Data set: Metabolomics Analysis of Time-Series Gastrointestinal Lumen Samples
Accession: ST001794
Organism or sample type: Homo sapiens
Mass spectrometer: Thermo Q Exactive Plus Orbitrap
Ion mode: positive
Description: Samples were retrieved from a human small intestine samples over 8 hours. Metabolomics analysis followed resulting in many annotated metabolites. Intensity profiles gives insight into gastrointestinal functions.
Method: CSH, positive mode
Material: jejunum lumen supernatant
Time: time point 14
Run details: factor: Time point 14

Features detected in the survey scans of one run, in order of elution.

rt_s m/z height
660 214.0337 8.2e5
660 924.7535 6.1e5
660 668.6369 5.6e5
660 944.8635 2.5e5
660 696.6676 2.2e5
660 975.7639 2.1e5
660 225.9518 1.9e5
660 448.3522 1.6e5
660 214.0311 6.9e5
660 910.7860 3.8e5
660 210.0591 1.8e5
661 1559.3793 1.4e5
661 928.8363 2.0e5
661 702.8664 1.9e5
661 548.4698 1.6e5
662 923.7504 7.6e5
662 673.5918 4.6e5
662 1324.1960 2.7e5
662 925.7550 2.4e5
662 534.4536 1.9e5
662 160.0149 1.3e5
663 135.1021 6.8e5
663 130.1616 2.1e5
663 478.8454 1.5e5
664 214.1502 6.7e5
664 304.2622 1.4e5
664 803.5466 2.4e5
665 294.9400 4.4e5
665 430.2449 2.4e5
665 258.1507 1.9e5
665 173.0791 1.5e5
665 214.1169 1.5e5
665 196.1597 1.7e5
665 718.8551 1.3e5
666 760.8262 1.3e5
668 284.9114 1.4e5
669 214.1461 8.3e5
669 890.7659 8.0e5
669 873.7855 3.4e5
669 896.8499 3.0e5
